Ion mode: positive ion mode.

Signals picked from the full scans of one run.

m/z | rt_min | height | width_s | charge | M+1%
635.574 | 17.09 | 1.9e2 | 7 | - | -
572.469 | 17.10 | 2.8e2 | 22 | - | -
612.535 | 17.10 | 2.2e2 | 10 | - | -
633.566 | 17.10 | 1.8e2 | 4 | - | -
569.489 | 17.11 | 2.3e2 | 6 | - | -
634.605 | 17.11 | 2.1e2 | 5 | - | -
548.500 | 17.11 | 2.1e2 | 23 | - | -
611.529 | 17.11 | 1.8e2 | 4 | - | -
620.581 | 17.12 | 2.6e2 | 7 | - | -
590.535 | 17.12 | 2.4e2 | 4 | - | -
601.521 | 17.12 | 2.3e2 | 7 | - | -
605.547 | 17.12 | 2.3e2 | 6 | - | -
610.579 | 17.12 | 2.3e2 | 5 | - | -
598.537 | 17.12 | 2.0e2 | 6 | - | -
636.615 | 17.12 | 1.8e2 | 7 | - | -
616.531 | 17.12 | 2.7e2 | 7 | - | -
445.327 | 17.12 | 2.1e2 | 8 | - | -
556.461 | 17.12 | 2.0e2 | 14 | - | -
631.543 | 17.12 | 1.9e2 | 16 | - | -
521.475 | 17.13 | 2.6e2 | 13 | - | -
622.588 | 17.13 | 2.4e2 | 11 | - | -
562.514 | 17.13 | 2.1e2 | 31 | - | -
602.535 | 17.13 | 2.1e2 | 7 | - | -
468.407 | 17.13 | 1.9e2 | 23 | - | -
648.610 | 17.13 | 1.9e2 | 4 | - | -
546.481 | 17.13 | 1.8e2 | 26 | - | -
672.588 | 17.13 | 1.8e2 | 19 | - | -
564.524 | 17.14 | 2.7e2 | 16 | - | -
485.389 | 17.14 | 2.0e2 | 27 | - | -
440.366 | 17.15 | 2.8e2 | 13 | - | -
614.515 | 17.15 | 2.8e2 | 35 | - | -
607.557 | 17.15 | 2.0e2 | 4 | - | -
591.522 | 17.16 | 2.4e2 | 5 | - | -
632.578 | 17.16 | 2.3e2 | 30 | - | -
576.530 | 17.16 | 2.1e2 | 6 | - | -
584.512 | 17.16 | 1.9e2 | 9 | - | -
542.445 | 17.16 | 1.8e2 | 8 | - | -
563.499 | 17.17 | 3.0e2 | 15 | - | -
535.491 | 17.17 | 2.3e2 | 17 | - | -
587.505 | 17.17 | 2.2e2 | 14 | - | -
608.578 | 17.17 | 2.8e2 | 21 | - | -
570.478 | 17.17 | 2.6e2 | 6 | - | -
102.129 | 17.17 | 1.9e2 | 104 | - | -
454.387 | 17.18 | 2.5e2 | 16 | - | -
552.525 | 17.18 | 2.4e2 | 6 | - | -
659.559 | 17.18 | 1.9e2 | 8 | - | -
606.571 | 17.19 | 2.7e2 | 14 | - | -
549.504 | 17.19 | 2.3e2 | 18 | - | -
585.493 | 17.19 | 2.3e2 | 4 | - | -
609.549 | 17.19 | 2.2e2 | 5 | - | -
495.458 | 17.19 | 2.2e2 | 23 | - | -
600.506 | 17.19 | 2.2e2 | 12 | - | -
574.503 | 17.19 | 2.1e2 | 4 | - | -
517.440 | 17.20 | 2.7e2 | 5 | - | -
622.593 | 17.20 | 2.5e2 | 12 | - | -
618.559 | 17.20 | 2.4e2 | 3 | - | -
594.561 | 17.21 | 3.0e2 | 14 | - | -
606.580 | 17.21 | 2.4e2 | 4 | - | -
590.544 | 17.21 | 2.1e2 | 9 | - | -
577.519 | 17.21 | 2.1e2 | 6 | - | -
633.561 | 17.21 | 1.9e2 | 10 | - | -
506.454 | 17.21 | 1.8e2 | 39 | - | -
579.518 | 17.22 | 2.4e2 | 7 | - | -
576.529 | 17.22 | 2.4e2 | 4 | - | -
566.535 | 17.23 | 2.6e2 | 5 | - | -
658.554 | 17.23 | 2.5e2 | 6 | - | -
580.565 | 17.23 | 2.2e2 | 3 | - | -
648.617 | 17.23 | 1.9e2 | 3 | - | -
513.427 | 17.23 | 1.8e2 | 9 | - | -
526.436 | 17.24 | 2.2e2 | 13 | - | -
644.555 | 17.24 | 2.1e2 | 5 | - | -
602.534 | 17.24 | 2.0e2 | 2 | - | -
627.536 | 17.24 | 1.9e2 | 29 | - | -
647.571 | 17.24 | 1.8e2 | 4 | - | -
604.553 | 17.25 | 2.7e2 | 18 | - | -
482.424 | 17.25 | 2.5e2 | 44 | - | -
565.518 | 17.25 | 2.2e2 | 9 | - | -
610.578 | 17.26 | 2.5e2 | 8 | - | -
489.408 | 17.27 | 2.4e2 | 20 | - | -
593.537 | 17.27 | 2.4e2 | 3 | - | -
624.585 | 17.27 | 2.2e2 | 5 | - | -
561.503 | 17.27 | 2.0e2 | 8 | - | -
521.480 | 17.28 | 2.4e2 | 3 | - | -
578.543 | 17.28 | 2.4e2 | 9 | - | -
563.509 | 17.28 | 2.4e2 | 3 | - | -
621.562 | 17.28 | 2.2e2 | 5 | - | -
589.511 | 17.28 | 2.0e2 | 4 | - | -
419.331 | 17.28 | 2.0e2 | 42 | - | -
574.515 | 17.28 | 2.0e2 | 8 | - | -
612.540 | 17.28 | 1.9e2 | 8 | - | -
570.474 | 17.28 | 2.1e2 | 3 | - | -
575.514 | 17.28 | 1.9e2 | 5 | - | -
484.391 | 17.29 | 3.0e2 | 96 | - | -
549.499 | 17.29 | 2.2e2 | 20 | - | -
508.468 | 17.29 | 1.9e2 | 33 | - | -
618.567 | 17.30 | 2.4e2 | 14 | - | -
607.550 | 17.30 | 2.2e2 | 7 | - | -
617.528 | 17.30 | 2.1e2 | 9 | - | -
587.513 | 17.30 | 2.1e2 | 9 | - | -
630.547 | 17.30 | 2.0e2 | 8 | - | -
